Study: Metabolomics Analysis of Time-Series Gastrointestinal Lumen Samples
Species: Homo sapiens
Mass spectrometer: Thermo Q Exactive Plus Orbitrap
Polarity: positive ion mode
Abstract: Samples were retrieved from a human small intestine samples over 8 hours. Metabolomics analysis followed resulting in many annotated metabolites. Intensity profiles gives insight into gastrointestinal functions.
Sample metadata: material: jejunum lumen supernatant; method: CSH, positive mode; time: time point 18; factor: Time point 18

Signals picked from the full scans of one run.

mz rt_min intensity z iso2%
214.0357 0.84 3.7e5 - -
220.9352 0.84 3.2e5 - -
412.3075 0.84 1.2e5 - -
230.2488 0.85 2.3e5 - -
188.0554 0.85 1.6e5 - -
198.1968 0.85 1.2e5 - -
392.8823 0.85 9.4e4 - -
198.1775 0.86 2.2e5 - -
213.2287 0.86 1.3e5 - -
360.3124 0.87 1.0e5 - -
125.9867 0.88 2.2e5 - -
298.2753 0.90 1.4e5 1 -
214.1459 0.90 4.3e5 - -
327.0795 0.91 9.5e4 - -
352.2861 0.92 1.5e5 1 -
214.0679 0.92 1.1e5 - -
396.3123 0.93 1.4e5 1 -
135.1021 0.93 5.5e5 - -
142.0043 0.93 2.8e5 - -
307.2281 0.93 1.1e5 - -
259.1485 0.94 6.0e5 - -
346.8823 0.94 1.1e5 - -
289.2173 0.94 9.5e4 - -
214.1095 0.97 2.2e5 - -
219.1962 0.97 3.1e5 1 -
214.1131 0.97 1.4e5 - -
216.9236 0.97 9.2e4 - -
236.2228 0.98 2.5e5 - -
187.0583 0.99 1.6e5 - -
371.1643 0.99 1.5e5 - -
258.0986 1.00 1.3e5 - -
438.3593 1.00 9.6e4 - -
336.2393 1.00 9.3e4 - -
198.1775 1.01 2.4e5 - -
213.2283 1.01 9.8e4 - -
214.0578 1.01 9.6e4 - -
322.2389 1.01 9.3e4 - -
138.1283 1.03 1.4e5 - -
304.3011 1.04 4.5e5 1 -
265.2175 1.04 4.3e5 1 -
310.2752 1.04 2.2e5 - -
584.2959 1.04 9.7e4 - -
140.0687 1.04 9.6e4 - -
214.1483 1.05 4.9e5 - -
590.3240 1.05 4.4e5 1 -
329.3176 1.05 2.2e5 - -
315.1969 1.05 1.7e5 - -
196.1599 1.05 1.4e5 - -
422.3286 1.05 1.3e5 - -
123.5790 1.05 1.2e5 - -
523.4965 1.05 1.0e5 - -
438.2156 1.05 9.2e4 - -
238.2539 1.06 1.5e5 - -
267.1732 1.06 4.8e5 1 -
135.1021 1.07 4.8e5 - -
388.2134 1.07 1.8e5 - -
163.0759 1.07 1.1e5 - -
136.0829 1.08 1.7e5 - -
634.3123 1.08 1.6e5 1 -
136.0862 1.08 1.2e5 - -
184.0747 1.08 9.8e4 - -
491.3267 1.08 9.4e4 - -
582.2983 1.09 9.9e4 - -
130.0829 1.10 2.0e5 - -
610.3121 1.10 1.8e5 1 -
130.0860 1.10 1.4e5 - -
604.2948 1.10 1.3e5 - -
396.3126 1.10 1.0e5 - -
196.1565 1.10 9.6e4 - -
214.1450 1.11 3.6e5 - -
135.1021 1.12 4.8e5 - -
198.1787 1.12 1.5e5 - -
285.1626 1.12 1.4e5 - -
330.2207 1.13 1.0e5 - -
331.1683 1.13 1.9e5 - -
376.2263 1.13 1.5e5 - -
460.8699 1.13 1.2e5 - -
313.1448 1.14 4.1e5 1 -
335.1269 1.14 2.5e5 1 -
142.0044 1.14 2.3e5 - -
214.0350 1.15 4.7e5 - -
198.1968 1.15 1.3e5 - -
143.1548 1.15 1.1e5 - -
214.1502 1.16 3.6e5 - -
504.3080 1.16 1.7e5 1 -
242.2852 1.16 5.3e5 1 -
213.2286 1.16 1.2e5 - -
214.9575 1.16 1.1e5 - -
180.1026 1.16 1.1e5 - -
138.0919 1.16 9.4e4 - -
146.9809 1.17 1.7e5 - -
508.3418 1.17 1.3e5 - -
135.1021 1.18 5.7e5 - -
318.3016 1.18 1.5e5 - -
398.3281 1.19 6.5e5 1 -
466.2948 1.19 6.0e5 1 -
542.3241 1.19 5.3e5 1 -
300.2910 1.19 3.6e5 - -
436.3438 1.19 1.8e5 - -
269.2487 1.19 1.6e5 - -
